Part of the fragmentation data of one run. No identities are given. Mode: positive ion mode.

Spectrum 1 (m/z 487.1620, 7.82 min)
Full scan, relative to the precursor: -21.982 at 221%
mass: 123.0519, 129.0993, 184.0802, 243.0880, 243.1055, 244.1584, 267.0410, 267.0502, 284.0886, 357.9601, 358.1250, 358.1516, 367.1213, 459.2835, 469.1687
int: 50, 25, 25, 75, 50, 25, 25, 50, 25, 25, 100, 25, 25, 25, 25

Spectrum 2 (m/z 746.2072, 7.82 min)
mass: 445.1405, 569.3183, 618.3514, 657.2603, 746.2126
int: 6, 6, 6, 6, 100

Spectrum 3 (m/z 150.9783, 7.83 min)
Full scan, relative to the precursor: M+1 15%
mass: 43.0212, 45.0342, 80.9697, 107.0454
int: 25, 100, 50, 25

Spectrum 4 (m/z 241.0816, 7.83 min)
mass: 55.0205, 56.0478, 73.0253, 74.0048, 74.0266, 84.0470, 86.9889, 92.0123, 93.0382, 98.9774, 109.1037, 120.0124, 122.0236, 130.0493, 136.9672, 151.9742, 151.9898, 177.9903
int: 5, 5, 5, 26, 58, 11, 5, 5, 5, 11, 5, 100, 16, 11, 5, 5, 11, 11

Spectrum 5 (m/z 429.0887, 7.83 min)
mass: 97.0271, 98.0318, 122.0298, 130.0509, 136.0560, 137.0610, 145.0680, 155.9952, 177.0298, 178.0315, 179.0341, 197.0203, 231.0332, 233.0325, 233.0840, 236.0194, 237.0222, 243.0265, 249.0592, 251.0591, 251.0725, 253.0626, 300.0474, 331.0585, 349.0483, 349.0798
int: 4, 3, 4, 21, 58, 100, 3, 3, 6, 3, 7, 4, 3, 3, 4, 3, 7, 3, 4, 4, 3, 3, 23, 3, 4, 16

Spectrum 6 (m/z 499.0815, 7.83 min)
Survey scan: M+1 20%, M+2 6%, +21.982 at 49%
mass: 98.0485, 180.9912, 186.0740, 198.0236, 204.0786, 284.0362, 352.0661
int: 6, 6, 12, 100, 6, 6, 6

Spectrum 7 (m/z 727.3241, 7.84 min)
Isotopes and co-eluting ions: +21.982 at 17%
mass: 169.1052, 226.1214, 298.1469, 302.1371, 426.1617, 426.1936, 431.1863, 450.0395, 451.1462, 681.3435, 709.2883, 727.3165
int: 2, 2, 2, 3, 3, 16, 2, 2, 2, 2, 2, 100

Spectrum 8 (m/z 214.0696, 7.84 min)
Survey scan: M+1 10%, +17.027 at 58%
mass: 46.0651, 55.0174, 70.0635, 72.0798, 84.0433
int: 100, 100, 100, 100, 100

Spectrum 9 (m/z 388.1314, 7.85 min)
mass: 45.0343, 70.0624, 84.0433, 101.0560, 102.0600, 111.0396, 114.0299, 122.0253, 125.0648, 129.0499, 129.0579, 130.0543, 133.0846, 176.9871, 176.9983, 197.1508, 198.1604, 198.1782, 220.0187, 254.9689, 254.9779, 273.1635, 290.0289, 290.0433, 371.2526
int: 33, 33, 33, 33, 33, 33, 33, 33, 33, 100, 33, 100, 33, 67, 67, 33, 67, 100, 33, 67, 33, 33, 67, 33, 33

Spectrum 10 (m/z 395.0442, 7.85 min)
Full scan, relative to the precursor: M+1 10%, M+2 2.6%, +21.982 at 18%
mass: 59.0668, 76.0350, 84.0536, 122.9850, 126.0473, 161.0786, 180.9933, 181.0122, 184.0632, 184.0765, 198.0219, 198.0555, 263.1061
int: 14, 14, 14, 14, 14, 14, 28, 14, 28, 28, 100, 14, 14

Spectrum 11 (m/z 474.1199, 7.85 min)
mass: 102.0515, 123.0520, 129.1010, 148.0555, 148.0675, 198.0338, 212.0465, 226.0795, 243.0882, 244.1058, 253.0406, 259.0939, 277.0839, 277.0979, 358.1385, 359.1258, 359.1684, 376.0768, 456.1631
int: 33, 67, 33, 67, 67, 33, 100, 33, 33, 67, 33, 67, 33, 100, 67, 100, 33, 33, 33

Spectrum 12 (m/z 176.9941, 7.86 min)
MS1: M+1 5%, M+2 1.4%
mass: 40.9212, 41.0436, 50.0157, 51.0265, 69.0370, 70.0624, 80.9749, 97.0300, 98.9859, 102.0998, 102.9906, 103.0077, 158.9774, 158.9987, 176.9908
int: 5, 16, 5, 11, 21, 5, 21, 42, 100, 5, 5, 5, 5, 16, 5

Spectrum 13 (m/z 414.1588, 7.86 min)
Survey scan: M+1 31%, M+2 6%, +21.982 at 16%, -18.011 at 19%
mass: 70.0635, 70.0683, 84.0394, 88.0355, 95.0552, 98.0570, 102.0529, 102.0615, 110.0674, 110.0778, 116.0299, 134.0362, 156.0744, 186.0742, 200.0977, 246.0880, 246.1012, 259.0758, 264.1031, 285.1366
int: 33, 33, 67, 33, 33, 33, 67, 67, 67, 33, 67, 33, 100, 33, 33, 33, 33, 33, 100, 33

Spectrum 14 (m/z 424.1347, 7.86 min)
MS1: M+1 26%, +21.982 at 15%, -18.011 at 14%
mass: 70.0612, 74.0267, 102.0572, 132.0991, 138.0583, 149.0300, 166.0531, 168.0618, 213.0873, 214.0710, 231.0806, 231.0998, 232.0750, 241.0920, 242.0617, 277.0745, 295.1004
int: 25, 25, 25, 25, 25, 50, 100, 25, 25, 50, 25, 50, 25, 25, 25, 25, 50

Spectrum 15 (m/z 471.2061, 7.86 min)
mass: 70.0588, 72.0822, 84.0394, 84.0793, 102.0501, 112.0503, 126.0552, 137.0694, 177.0338, 181.0898, 198.0279, 199.0952, 209.0797, 216.0514, 227.1012, 227.1266, 231.0315, 259.0328, 259.0554, 298.0479, 299.0434, 342.0120, 356.1203, 356.1442, 374.1499, 374.1689, 386.0036
int: 12, 59, 12, 12, 12, 12, 12, 12, 12, 12, 12, 12, 12, 12, 100, 12, 12, 12, 12, 12, 12, 12, 12, 59, 12, 12, 12

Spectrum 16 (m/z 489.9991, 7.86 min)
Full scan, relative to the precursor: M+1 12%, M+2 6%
mass: 70.0624, 100.0485, 122.9912, 180.9990, 198.0259, 198.0674, 361.0564, 361.1526, 379.0612, 446.2029
int: 3, 3, 3, 8, 100, 3, 3, 3, 3, 3

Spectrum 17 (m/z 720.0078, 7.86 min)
mass: 72.0786, 84.0471, 136.0529, 348.0782, 355.1769, 410.0864, 428.0006, 428.0268, 428.0733, 428.1082, 462.2701, 702.3269
int: 4, 4, 4, 8, 4, 4, 21, 100, 17, 4, 4, 4

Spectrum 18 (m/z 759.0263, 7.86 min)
mass: 70.0635, 276.1140, 276.1280, 321.1172, 327.1586, 430.0905, 507.9272, 548.2465, 617.2447, 759.0312
int: 12, 12, 12, 12, 12, 24, 12, 12, 12, 100

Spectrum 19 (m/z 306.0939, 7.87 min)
mass: 46.0613, 46.0670, 70.0259, 76.0362, 84.0368, 84.0458, 84.0806, 85.0342, 88.0393, 102.0486, 110.0231, 110.0674, 130.0382, 130.0558, 131.0513, 136.0332, 139.0407, 148.0503, 148.0622, 172.0528, 185.0500, 185.0576, 225.0684
int: 33, 67, 33, 33, 33, 67, 33, 33, 100, 67, 33, 33, 33, 67, 67, 33, 33, 33, 67, 33, 33, 33, 33

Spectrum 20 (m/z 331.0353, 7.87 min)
mass: 58.9933, 76.0362, 80.0518, 81.0583, 84.0432, 98.9789, 102.0344, 112.0220, 114.0418, 116.0237, 125.0710, 130.0286, 140.0167, 141.0629, 143.0291, 151.0489, 158.0273, 169.0377, 169.0560, 187.0415, 189.0281, 215.0424, 215.0547, 216.8948, 233.0670, 244.1671
int: 10, 21, 21, 21, 41, 10, 41, 59, 41, 21, 31, 100, 31, 10, 10, 10, 10, 21, 61, 10, 10, 10, 10, 10, 10, 10

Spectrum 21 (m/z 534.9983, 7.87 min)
mass: 70.0635, 109.0349, 127.0811, 136.0791, 145.0495, 176.9870, 177.0038, 243.0245, 292.9749
int: 25, 25, 25, 25, 25, 100, 100, 75, 50

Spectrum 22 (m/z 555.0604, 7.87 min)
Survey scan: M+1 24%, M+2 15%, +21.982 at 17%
mass: 134.0394, 176.9944, 199.0672, 199.0772, 227.0544, 227.0714, 245.0770, 263.0808, 307.0471, 324.0370
int: 11, 3, 3, 3, 3, 5, 100, 33, 3, 3

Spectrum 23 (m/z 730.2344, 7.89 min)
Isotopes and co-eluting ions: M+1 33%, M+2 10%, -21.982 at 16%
mass: 136.0643, 168.0672, 185.0921, 366.1634, 384.1365, 428.0236, 428.0497, 429.0301, 528.1652, 712.1810, 712.2222, 727.9161, 727.9540, 728.0071, 730.2382
int: 1, 1, 1, 1, 1, 1, 1, 1, 1, 1, 1, 1, 2, 1, 100

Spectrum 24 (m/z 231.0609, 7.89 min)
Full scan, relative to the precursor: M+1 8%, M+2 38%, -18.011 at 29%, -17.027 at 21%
mass: 70.0259, 70.0635, 84.0741, 85.0277
int: 50, 100, 50, 50

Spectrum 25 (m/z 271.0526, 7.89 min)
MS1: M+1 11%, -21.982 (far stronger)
mass: 70.0659, 110.0674, 110.0762, 116.0283, 150.0490, 156.0305, 254.0743
int: 13, 100, 39, 13, 13, 26, 13

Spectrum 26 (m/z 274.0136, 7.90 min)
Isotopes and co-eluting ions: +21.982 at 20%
mass: 58.9912, 72.0416, 84.0445, 85.0057, 86.9890, 96.0414, 98.0904, 98.0987, 98.1071, 100.0232, 102.0302, 104.9982, 112.0205, 122.0299, 130.0334, 140.9678, 146.0294, 148.0503, 158.0256, 176.0442
int: 17, 68, 51, 17, 51, 17, 17, 51, 34, 34, 17, 34, 68, 17, 100, 17, 34, 34, 68, 17

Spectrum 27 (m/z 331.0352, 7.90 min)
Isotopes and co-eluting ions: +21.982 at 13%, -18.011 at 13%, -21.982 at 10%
mass: 72.0762, 76.0325, 80.0518, 81.0558, 84.0419, 85.0705, 86.0049, 98.9789, 102.0359, 102.0501, 112.0265, 113.0372, 114.0359, 116.0177, 123.0613, 125.0694, 130.0318, 136.0808, 140.0085, 140.0184, 143.0258, 151.0421, 151.0542, 158.0273, 162.0234, 169.0341, 169.0542, 203.1064, 215.0548, 216.9010, 216.9135, 233.0606
int: 8, 8, 17, 17, 100, 8, 8, 8, 25, 8, 45, 8, 34, 17, 8, 8, 72, 8, 8, 17, 25, 17, 8, 8, 8, 17, 48, 8, 17, 8, 8, 17

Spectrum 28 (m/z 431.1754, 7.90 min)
mass: 70.0682, 72.0821, 97.0244, 97.0355, 98.9831, 102.0529, 130.0399, 136.0611, 137.0529, 141.0997, 142.9435, 147.1063, 169.0889, 186.1163, 199.1010, 213.0913, 219.0920, 227.0968, 245.0705, 334.1238, 412.9653
int: 100, 25, 25, 25, 25, 25, 50, 50, 25, 25, 25, 25, 50, 25, 75, 50, 25, 25, 25, 25, 25

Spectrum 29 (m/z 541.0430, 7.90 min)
mass: 134.0378, 134.0475, 189.0456, 203.0463, 214.0360, 231.0591, 231.0720, 232.0213, 249.0373, 249.0706, 254.8611, 355.0761, 495.1754, 496.1171
int: 8, 33, 25, 8, 17, 33, 17, 8, 8, 100, 8, 17, 8, 8

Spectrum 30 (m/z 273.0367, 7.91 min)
mass: 69.0357, 70.0670, 83.0503, 85.0303, 87.0506, 97.0299, 111.0380, 129.0625, 139.0357, 232.1796
int: 25, 25, 50, 50, 25, 100, 25, 25, 25, 25

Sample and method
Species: Homo sapiens
MS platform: ABI Sciex 6600 TripleTOF
Material: Cultured cells
Genotype: wild type
Strain: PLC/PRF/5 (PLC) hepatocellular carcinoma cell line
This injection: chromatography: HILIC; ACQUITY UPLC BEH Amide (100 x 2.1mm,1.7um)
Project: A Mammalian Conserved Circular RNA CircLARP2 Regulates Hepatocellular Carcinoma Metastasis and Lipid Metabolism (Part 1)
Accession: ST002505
